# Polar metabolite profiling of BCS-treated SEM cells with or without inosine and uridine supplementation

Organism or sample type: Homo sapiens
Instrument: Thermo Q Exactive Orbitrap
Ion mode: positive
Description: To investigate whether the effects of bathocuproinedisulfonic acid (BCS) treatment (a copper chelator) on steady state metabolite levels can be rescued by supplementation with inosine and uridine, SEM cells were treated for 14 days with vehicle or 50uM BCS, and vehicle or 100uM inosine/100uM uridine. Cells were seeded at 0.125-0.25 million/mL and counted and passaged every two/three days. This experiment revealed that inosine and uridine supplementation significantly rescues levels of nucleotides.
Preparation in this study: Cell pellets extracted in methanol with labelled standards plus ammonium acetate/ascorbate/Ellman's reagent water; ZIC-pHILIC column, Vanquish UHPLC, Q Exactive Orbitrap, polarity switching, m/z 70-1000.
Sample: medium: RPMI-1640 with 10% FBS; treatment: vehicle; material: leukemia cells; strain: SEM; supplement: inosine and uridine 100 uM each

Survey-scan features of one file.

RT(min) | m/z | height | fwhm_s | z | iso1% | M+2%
10.17 | 191.019 | 1.6e5 | 24 | - | - | -
10.17 | 379.087 | 1.5e5 | 28 | - | - | -
10.17 | 361.076 | 1.2e5 | 22 | - | - | -
10.17 | 291.032 | 1.1e5 | 29 | - | - | -
10.17 | 381.103 | 1.0e5 | 71 | - | - | -
10.17 | 215.066 | 9.4e4 | 42 | - | - | -
10.17 | 189.051 | 7.6e4 | 19 | - | - | -
10.17 | 165.132 | 6.4e4 | 5 | - | - | -
10.19 | 363.092 | 4.8e5 | 37 | - | - | -
10.19 | 227.059 | 4.7e5 | 22 | - | - | -
10.19 | 627.948 | 2.1e5 | 22 | - | - | -
10.19 | 165.051 | 1.8e5 | 24 | - | - | -
10.19 | 912.004 | 1.5e5 | 14 | - | - | -
10.19 | 401.070 | 9.0e4 | 12 | - | - | -
10.19 | 175.071 | 8.5e4 | 9 | - | - | -
10.19 | 81.045 | 7.8e4 | 66 | - | - | -
10.21 | 484.129 | 1.9e5 | 55 | - | - | -
10.21 | 286.076 | 1.9e5 | 19 | - | - | -
10.21 | 81.998 | 1.6e5 | 14 | - | - | -
10.21 | 231.050 | 1.2e5 | 26 | - | - | -
10.21 | 337.171 | 1.1e5 | 22 | - | - | -
10.23 | 333.093 | 8.9e4 | 8 | - | - | -
10.23 | 142.123 | 8.2e4 | 7 | - | - | -
10.23 | 340.348 | 6.6e4 | 8 | - | - | -
10.25 | 759.974 | 3.1e5 | 31 | 1 | 41 | -
10.25 | 508.042 | 1.5e5 | 17 | - | - | -
10.25 | 508.034 | 1.0e5 | 17 | - | - | -
10.25 | 184.048 | 6.0e4 | 9 | - | - | -
10.27 | 348.070 | 6.1e5 | 33 | 1 | 16 | -
10.27 | 563.922 | 1.1e5 | 27 | - | - | -
10.27 | 295.211 | 9.0e4 | 34 | - | - | -
10.27 | 144.029 | 8.9e4 | 35 | - | - | -
10.27 | 76.039 | 8.1e4 | 8 | - | - | -
10.27 | 218.047 | 7.9e4 | 10 | - | - | -
10.27 | 188.128 | 7.7e4 | 21 | - | - | -
10.27 | 127.039 | 7.2e4 | 17 | - | - | -
10.27 | 176.055 | 6.9e4 | 15 | - | - | -
10.29 | 289.055 | 9.3e5 | 5 | - | - | -
10.29 | 277.103 | 9.1e5 | 8 | - | - | -
10.29 | 213.087 | 6.6e5 | 6 | - | - | -
